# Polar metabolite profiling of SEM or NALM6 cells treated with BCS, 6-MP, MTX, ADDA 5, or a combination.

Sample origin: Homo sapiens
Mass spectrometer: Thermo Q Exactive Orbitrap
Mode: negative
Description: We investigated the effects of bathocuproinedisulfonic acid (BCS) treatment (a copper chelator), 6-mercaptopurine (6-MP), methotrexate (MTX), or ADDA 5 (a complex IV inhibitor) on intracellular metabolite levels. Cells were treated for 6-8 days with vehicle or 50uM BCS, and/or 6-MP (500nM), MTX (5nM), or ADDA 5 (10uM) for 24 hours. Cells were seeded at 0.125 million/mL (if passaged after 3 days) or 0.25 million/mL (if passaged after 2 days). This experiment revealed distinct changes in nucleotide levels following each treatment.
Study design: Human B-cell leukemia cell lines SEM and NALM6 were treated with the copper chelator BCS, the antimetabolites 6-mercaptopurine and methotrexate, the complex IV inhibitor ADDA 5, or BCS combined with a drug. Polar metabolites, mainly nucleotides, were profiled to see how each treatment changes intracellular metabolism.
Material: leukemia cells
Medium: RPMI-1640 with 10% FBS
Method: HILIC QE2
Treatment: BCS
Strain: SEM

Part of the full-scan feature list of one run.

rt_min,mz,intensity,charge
2.39,312.996,2.9e5,-
2.39,336.977,2.8e5,-
2.39,351.003,2.6e5,1
2.39,165.998,2.5e5,-
2.39,514.673,2.4e5,-
2.39,263.067,2.2e5,-
2.39,428.002,2.2e5,-
2.39,421.018,2.1e5,-
2.39,471.992,2.1e5,-
2.39,145.088,2.0e5,-
2.39,270.044,2.0e5,-
2.39,339.157,2.0e5,-
2.39,88.004,1.9e5,-
2.39,241.145,1.8e5,-
2.39,199.098,1.8e5,-
2.39,123.010,1.8e5,-
2.39,492.072,1.8e5,-
2.39,167.006,1.7e5,-
2.39,187.099,1.7e5,-
2.39,185.083,1.6e5,-
2.39,289.119,1.6e5,-
2.39,244.029,1.6e5,-
2.39,330.002,1.5e5,-
2.39,339.084,1.5e5,-
2.39,398.004,1.5e5,-
2.39,245.039,1.5e5,-
2.39,385.034,1.5e5,-
2.39,534.047,1.5e5,-
2.39,261.134,1.4e5,-
2.39,169.088,1.4e5,-
2.39,101.025,1.4e5,-
2.39,474.062,1.4e5,-
2.39,382.997,1.4e5,-
2.39,238.049,1.4e5,-
2.39,362.994,1.3e5,-
2.41,229.024,3.2e5,-
2.41,491.106,1.8e5,-
2.41,435.062,1.4e5,-
2.42,117.047,1.3e6,-
2.42,105.047,1.1e6,-
2.42,134.050,1.0e6,-
2.42,167.047,9.4e5,-
2.42,95.025,7.2e5,-
2.42,112.042,6.7e5,-
2.42,150.045,4.0e5,-
2.42,140.037,3.9e5,-
2.42,322.003,1.4e5,-
2.42,254.013,1.2e5,-
2.44,661.057,1.4e6,1
2.44,584.111,2.3e5,1
2.44,168.014,4.1e5,-
2.47,324.019,2.6e5,-
2.47,847.005,2.1e5,-
2.47,93.035,1.9e5,-
2.47,757.138,1.6e5,-
2.49,662.982,1.7e5,1
2.49,147.058,1.8e6,1
2.49,119.063,2.8e5,-
2.49,828.579,1.5e5,-
2.49,748.533,1.4e5,-
2.52,203.003,4.3e5,-
2.52,151.041,2.0e5,-
2.52,169.985,1.6e5,-
2.54,172.992,7.5e5,-
2.54,337.991,6.9e5,-
2.54,591.159,4.0e5,1
2.54,620.043,3.8e5,1
2.54,805.989,3.1e5,-
2.54,306.019,1.9e5,-
2.54,872.603,1.5e5,-
2.57,290.990,6.5e5,1
2.57,183.996,5.9e5,-
2.59,743.545,1.3e5,-
2.61,764.973,1.7e5,-
2.61,605.971,1.5e5,1
2.61,384.980,1.4e5,-
2.61,200.998,1.3e5,-
2.63,461.041,7.9e5,-
2.64,135.053,9.0e5,-
2.64,91.022,6.5e5,-
2.64,192.068,3.9e5,-
2.64,204.079,2.3e5,-
2.64,778.570,1.3e5,-
2.64,179.001,1.2e5,-
2.66,210.024,4.1e5,-
2.66,366.057,2.1e5,-
2.66,462.045,1.7e5,-
2.66,426.955,1.6e5,1
2.66,398.970,1.5e5,1
2.71,135.053,3.2e5,-
2.71,211.098,2.2e5,-
2.71,139.009,1.4e5,-
2.74,310.003,8.5e5,1
2.74,219.078,3.7e5,-
2.74,292.040,1.8e5,-
2.74,126.906,1.4e5,-
2.76,548.062,4.2e5,1
2.76,261.937,9.0e5,-
2.76,83.014,5.8e5,-
2.76,128.010,4.3e5,-
2.76,135.016,3.1e5,-
2.76,266.013,2.7e5,-
2.76,143.073,2.0e5,-
2.76,552.093,2.0e5,1
2.76,371.060,1.7e5,1
2.76,284.024,1.6e5,-
2.76,337.980,1.3e5,-
2.79,126.013,1.3e6,-
2.79,181.063,2.3e5,-
2.79,338.100,2.1e5,-
2.81,384.963,1.8e5,1
2.81,522.083,3.5e5,1
2.81,149.001,1.4e5,-
2.84,247.073,7.3e5,-
2.84,413.942,6.1e5,-
2.84,101.061,3.5e5,-
2.84,84.009,2.7e5,-
2.84,135.100,1.8e5,-
2.84,577.090,1.4e5,1
2.84,536.096,1.3e5,-
2.84,210.041,1.2e5,-
2.86,520.072,2.4e5,-
2.86,260.029,8.7e5,1
2.86,144.032,3.6e5,-
2.86,115.041,1.7e5,-
2.89,170.010,6.9e5,-
2.89,197.977,1.8e5,-
2.91,123.058,7.7e5,-
2.91,135.053,2.3e5,-
2.93,149.999,1.2e6,-
2.93,161.991,8.1e5,-
2.93,519.069,7.1e5,-
2.93,260.530,2.8e5,-
2.93,190.055,2.3e5,-
2.93,122.996,1.6e5,-
2.96,147.021,1.1e6,-
2.96,150.991,7.7e5,-
2.96,352.991,2.3e5,1
2.96,563.020,1.7e5,-
2.98,446.972,1.3e6,1
2.98,353.049,1.2e6,1
2.98,150.003,1.1e6,1
2.98,533.992,5.5e5,1
2.98,100.040,3.7e5,-
2.98,309.019,1.8e5,-
2.98,181.015,1.3e5,-
3.01,180.989,8.4e5,-
3.01,260.034,4.0e5,-
3.01,415.007,1.6e5,-
3.03,179.996,1.4e6,-
3.03,339.030,1.1e6,-
3.03,650.042,2.1e5,-
3.03,122.004,1.8e5,-
3.03,394.072,1.5e5,-
3.06,265.029,3.0e5,1
3.06,368.966,2.7e5,1
3.06,512.062,2.6e5,1
3.06,354.029,2.2e5,1
3.06,295.040,1.8e5,1
3.06,621.015,1.6e5,-
3.06,125.026,1.5e5,-
3.06,179.001,1.3e5,-
3.06,149.001,1.2e5,-
3.08,299.041,3.9e5,-
3.08,121.031,1.8e6,1
3.08,407.002,6.2e5,1
3.08,198.987,2.4e5,-
3.08,165.994,2.0e5,-
3.08,340.033,1.6e5,-
3.08,526.132,1.3e5,-
3.11,226.019,1.7e6,1
3.11,380.010,4.0e5,-
3.11,492.877,4.0e5,-
3.11,333.014,3.3e5,-
3.11,242.013,2.2e5,-
3.11,443.936,1.5e5,-
3.13,651.025,1.8e5,1
3.13,128.037,3.6e5,-
3.13,200.987,2.0e5,-
3.13,680.053,1.7e5,-
3.16,490.881,1.9e6,1
3.16,219.042,3.4e5,-
3.16,108.005,3.1e5,-
3.16,186.115,3.0e5,-
3.16,522.853,2.5e5,-
3.16,578.073,2.0e5,1
3.16,314.052,1.6e5,-
3.16,153.994,1.4e5,-
3.18,340.014,7.2e5,-
3.18,442.932,6.9e5,-
3.18,681.037,3.0e5,-
3.18,251.068,2.1e5,-
3.18,361.996,1.9e5,-
3.20,564.004,7.8e5,1
3.20,545.044,3.0e5,-
3.21,110.992,2.0e6,-
3.21,124.995,6.4e5,-
3.21,153.993,2.4e5,-
3.21,250.018,1.8e5,-
3.23,257.981,2.0e6,1
3.23,166.055,6.4e5,-
3.23,122.008,4.9e5,-
3.23,346.051,4.2e5,-
3.23,151.995,3.9e5,-
3.23,202.037,3.7e5,-
3.23,209.057,3.6e5,-
3.23,302.061,2.3e5,-
3.23,236.003,2.1e5,-
3.23,443.095,2.1e5,-
3.23,206.094,1.7e5,-
3.23,334.051,1.7e5,-
3.23,199.961,1.7e5,-
3.23,112.042,1.5e5,-
3.23,238.056,1.5e5,-
3.23,223.073,1.4e5,-
3.23,293.078,1.4e5,-
3.23,148.989,1.3e5,-
3.23,449.012,1.3e5,-
3.25,179.047,2.4e5,-
3.25,198.062,1.6e5,-
3.25,127.031,1.5e5,-
3.28,96.977,1.4e5,-
3.30,287.997,6.9e5,1
3.30,244.007,1.8e5,-
3.30,437.012,1.6e5,-
3.33,244.946,1.7e5,-
3.35,410.989,1.4e5,-
3.35,193.063,5.6e5,-
3.35,291.983,4.6e5,-
3.35,153.990,2.4e5,-
3.35,106.997,2.3e5,-
3.35,292.974,2.1e5,-
3.35,110.026,2.0e5,-
3.35,113.026,1.8e5,-
3.37,461.908,8.6e5,-
3.37,392.986,4.0e5,1
3.38,321.965,7.3e5,-
3.38,396.998,6.9e5,1
3.38,163.053,5.1e5,-
3.38,153.960,2.3e5,-
3.38,337.980,2.3e5,-
3.38,184.953,2.1e5,-
3.38,171.031,2.1e5,-
3.38,257.031,2.0e5,-
3.38,167.000,2.0e5,-
3.38,95.980,1.8e5,-
3.38,224.978,1.4e5,-
3.40,117.021,7.7e5,-
3.40,161.010,4.6e5,-
3.40,462.899,3.7e5,-
3.40,220.019,3.0e5,-
3.40,480.892,2.3e5,-
3.40,404.930,2.1e5,-
3.40,154.982,1.9e5,-
3.40,213.982,1.7e5,-
3.42,320.973,1.2e6,-
3.42,89.024,1.0e6,-
3.42,368.975,3.5e5,-
3.42,414.920,3.3e5,-
3.42,191.021,3.2e5,-
3.42,175.052,2.6e5,-
3.42,212.974,2.2e5,-
3.42,185.021,1.9e5,-
3.42,204.977,1.8e5,-
3.42,792.544,1.5e5,-
3.42,125.997,1.4e5,-
3.45,135.031,1.5e6,-
3.45,152.000,1.4e6,-
3.45,186.005,7.5e5,-
3.45,140.000,3.9e5,-
3.45,153.989,3.0e5,-
3.45,383.976,2.4e5,-
3.45,167.011,1.7e5,-
3.45,256.047,1.6e5,-
3.45,384.969,1.6e5,-
3.47,886.859,4.4e5,-
3.47,76.970,4.3e5,-
3.47,154.016,3.9e5,-
3.47,183.984,3.3e5,-
3.47,140.013,2.5e5,-
3.47,584.909,2.0e5,-
3.47,426.985,2.0e5,-
3.47,170.981,1.9e5,-
3.47,212.966,1.9e5,-
3.47,183.042,1.6e5,-
3.47,153.957,1.3e5,-
3.50,876.868,6.1e5,-
3.50,276.980,5.8e5,-
3.50,430.940,3.5e5,-
3.50,194.012,3.5e5,-
3.50,87.045,2.8e5,-
3.50,878.865,2.4e5,-
3.50,908.840,2.0e5,-
3.50,183.972,1.6e5,-
3.50,365.999,1.5e5,-
3.50,92.998,1.5e5,-
3.50,258.977,1.3e5,-
3.50,370.930,1.3e5,-
3.52,175.026,9.8e5,-
3.52,177.998,2.9e5,-
3.52,183.078,2.8e5,-
3.52,168.068,2.7e5,-
3.52,887.861,2.6e5,-
3.52,195.004,2.0e5,-
3.52,322.989,1.8e5,-
3.52,291.008,1.6e5,-
3.52,286.057,1.3e5,-
3.54,246.990,2.4e5,-
3.54,427.916,1.4e5,-
3.55,367.971,2.2e6,-
3.55,136.005,1.7e6,-
3.55,854.887,1.6e6,-
3.55,139.991,5.1e5,-
3.55,426.899,4.4e5,-
3.55,427.166,3.9e5,-
3.55,552.935,3.8e5,1
3.55,448.920,3.0e5,-
3.55,877.870,2.8e5,-
3.55,427.910,1.8e5,-
3.55,258.062,1.8e5,-
3.55,341.100,1.5e5,-
3.55,277.983,1.4e5,-
3.55,209.003,1.3e5,-
3.55,296.956,1.3e5,-
3.57,426.890,1.8e5,-
3.57,128.965,1.8e6,-
3.57,200.957,1.1e6,-
3.57,216.934,5.4e5,-
3.57,153.989,3.9e5,-
3.57,127.977,3.2e5,-
3.57,105.023,2.9e5,-
3.57,125.013,2.5e5,-
3.57,96.999,2.5e5,-
3.57,185.113,2.4e5,-
3.57,169.015,2.3e5,-
3.57,412.967,2.2e5,-
3.59,426.701,3.7e5,-
3.59,426.962,9.5e5,-
3.59,426.976,4.6e5,-
3.59,136.042,2.7e5,-
3.59,81.976,2.4e5,-
3.59,153.976,2.2e5,-
3.59,262.962,1.9e5,-
3.59,426.874,1.7e5,-
3.59,325.020,1.5e5,-
3.59,321.975,1.4e5,-
3.59,626.952,1.4e5,-
3.62,153.990,5.0e5,-
3.62,115.005,4.8e5,-
3.62,184.970,4.8e5,-
3.62,414.938,3.6e5,-
3.62,120.010,3.4e5,-
3.62,172.955,2.7e5,-
3.62,229.036,2.2e5,-
3.62,402.968,2.1e5,-
3.62,171.140,1.9e5,-
3.62,155.015,1.9e5,-
3.62,152.939,1.8e5,-
3.62,143.960,1.6e5,-
3.64,340.954,2.1e6,-
3.64,339.084,2.2e5,-
3.64,73.029,1.7e6,-
3.64,140.983,1.2e6,-
3.64,94.996,1.1e6,-
3.64,87.009,9.9e5,-
3.64,113.962,7.5e5,-
3.64,106.997,7.3e5,-
3.64,268.046,7.2e5,1
3.64,260.923,6.1e5,-
3.64,855.889,6.0e5,-
3.64,427.171,5.6e5,-
3.64,71.014,4.6e5,-
3.64,106.737,4.4e5,-
3.64,367.981,4.2e5,-
3.64,83.991,3.7e5,-
3.64,75.009,3.6e5,-
3.64,521.967,3.2e5,-
3.64,231.955,3.2e5,-
3.64,261.974,2.8e5,-
3.64,168.993,2.7e5,-
3.64,98.025,2.6e5,-
3.64,171.963,2.6e5,-
3.64,184.894,2.4e5,-
3.64,273.061,1.7e5,-
3.66,430.928,1.1e6,-
3.67,111.058,8.6e5,-
3.67,115.041,2.0e5,-
3.67,370.036,2.0e5,-
3.67,310.978,1.8e5,-
3.67,324.976,1.6e5,-
3.69,844.896,5.9e5,-
3.69,109.989,4.9e5,-
3.69,167.960,4.7e5,-
3.69,87.885,4.5e5,-
3.69,323.983,3.9e5,-
3.69,95.014,3.7e5,-
3.69,185.028,3.1e5,-
3.69,167.006,2.7e5,-
3.69,145.016,2.4e5,-
3.69,522.960,2.3e5,-
